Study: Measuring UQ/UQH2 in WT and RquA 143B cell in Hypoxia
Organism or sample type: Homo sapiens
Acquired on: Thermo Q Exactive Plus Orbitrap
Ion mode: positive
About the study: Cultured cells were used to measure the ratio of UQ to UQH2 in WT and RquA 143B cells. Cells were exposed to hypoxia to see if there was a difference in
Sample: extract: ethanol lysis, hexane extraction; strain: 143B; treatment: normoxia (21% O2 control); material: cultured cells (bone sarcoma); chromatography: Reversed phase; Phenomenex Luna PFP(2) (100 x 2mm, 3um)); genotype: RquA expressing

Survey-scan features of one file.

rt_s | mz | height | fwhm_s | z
35 | 877.538 | 5.6e4 | 4 | -
35 | 891.528 | 5.2e4 | 3 | -
35 | 911.560 | 4.0e4 | 1 | -
35 | 863.499 | 1.6e5 | 5 | -
35 | 805.550 | 7.7e4 | 2 | -
35 | 902.565 | 6.7e4 | 5 | -
35 | 653.549 | 5.7e4 | 23 | -
35 | 787.303 | 4.3e4 | 1 | -
35 | 874.553 | 4.0e4 | 2 | -
35 | 806.062 | 4.0e4 | 2 | -
36 | 862.493 | 1.8e5 | 5 | -
36 | 864.492 | 1.2e5 | 3 | -
36 | 909.549 | 8.8e4 | 4 | 1
36 | 803.542 | 6.0e4 | 3 | -
36 | 826.660 | 6.0e4 | 1 | -
36 | 815.071 | 4.8e4 | 4 | -
36 | 841.706 | 4.6e4 | 2 | -
36 | 760.054 | 4.4e4 | 2 | -
36 | 829.557 | 4.2e4 | 4 | -
36 | 865.521 | 4.1e4 | 2 | -
36 | 801.547 | 6.2e4 | 3 | -
36 | 912.532 | 3.9e4 | 2 | -
36 | 782.051 | 4.2e4 | 2 | -
36 | 801.662 | 7.5e4 | 1 | -
36 | 815.063 | 4.8e4 | 1 | -
36 | 903.565 | 4.4e4 | 3 | -
36 | 802.540 | 6.7e4 | 4 | -
36 | 865.500 | 5.5e4 | 2 | -
36 | 741.550 | 4.1e4 | 7 | -
36 | 680.507 | 8.3e4 | 4 | -
36 | 870.550 | 6.1e4 | 4 | -
36 | 783.059 | 4.2e4 | 5 | -
36 | 862.636 | 7.0e4 | 2 | -
36 | 717.559 | 5.7e4 | 1 | -
37 | 879.516 | 4.5e4 | 1 | -
37 | 828.550 | 6.7e4 | 3 | -
37 | 866.513 | 4.5e4 | 4 | -
37 | 845.529 | 8.3e4 | 1 | -
37 | 790.049 | 4.9e4 | 5 | -
37 | 906.598 | 4.8e4 | 3 | -
37 | 791.551 | 6.0e4 | 1 | -
37 | 902.551 | 5.2e4 | 3 | -
38 | 850.684 | 7.4e4 | 2 | -
38 | 786.050 | 4.0e4 | 1 | -
38 | 845.537 | 8.3e4 | 3 | -
38 | 789.050 | 9.4e4 | 4 | -
38 | 841.703 | 5.7e4 | 1 | -
38 | 901.517 | 4.1e4 | 5 | -
38 | 889.541 | 5.9e4 | 6 | -
38 | 853.489 | 5.9e4 | 3 | -
38 | 814.062 | 4.4e4 | 2 | -
38 | 826.676 | 1.2e5 | 8 | -
38 | 791.625 | 1.0e5 | 6 | -
38 | 829.552 | 4.2e4 | 1 | -
38 | 852.678 | 7.5e4 | 6 | -
38 | 765.595 | 6.4e4 | 6 | -
39 | 843.715 | 6.8e4 | 1 | -
39 | 877.530 | 4.0e4 | 2 | -
39 | 817.700 | 1.8e5 | 1 | -
39 | 801.676 | 1.4e5 | 6 | -
39 | 787.371 | 7.6e4 | 8 | -
39 | 841.700 | 6.1e4 | 2 | -
39 | 851.499 | 5.4e4 | 5 | -
39 | 853.681 | 4.3e4 | 3 | -
39 | 858.609 | 4.2e4 | 1 | -
39 | 862.653 | 1.3e5 | 7 | -
39 | 840.665 | 1.0e5 | 6 | -
39 | 781.053 | 6.6e4 | 8 | -
39 | 760.054 | 6.4e4 | 7 | -
39 | 880.589 | 5.3e4 | 3 | -
39 | 871.550 | 5.1e4 | 10 | -
39 | 864.661 | 1.5e5 | 8 | -
39 | 787.304 | 7.5e4 | 8 | -
39 | 760.138 | 5.0e4 | 8 | -
39 | 866.675 | 1.0e5 | 8 | -
39 | 905.596 | 8.1e4 | 5 | -
39 | 780.057 | 1.4e5 | 8 | -
39 | 857.584 | 1.0e5 | 10 | -
39 | 787.489 | 1.0e5 | 8 | -
39 | 828.676 | 6.0e4 | 8 | -
39 | 849.655 | 5.9e4 | 6 | -
39 | 773.062 | 5.6e4 | 7 | -
39 | 734.301 | 5.2e4 | 5 | -
39 | 689.536 | 4.6e4 | 8 | -
40 | 839.646 | 1.1e5 | 8 | -
40 | 870.552 | 7.8e4 | 6 | -
40 | 723.602 | 4.8e4 | 7 | -
40 | 863.651 | 5.8e4 | 4 | -
40 | 814.060 | 4.9e4 | 4 | -
40 | 664.460 | 5.7e4 | 1 | -
40 | 845.540 | 9.3e4 | 4 | -
40 | 886.522 | 1.2e5 | 8 | -
40 | 848.672 | 1.1e5 | 6 | -
40 | 708.549 | 8.5e4 | 3 | -
40 | 794.067 | 6.3e4 | 4 | -
40 | 741.558 | 4.4e4 | 1 | -
41 | 785.072 | 4.3e4 | 1 | -
41 | 633.639 | 6.8e4 | 1 | -
41 | 793.061 | 1.3e5 | 8 | -
41 | 647.456 | 2.0e5 | 1 | 1
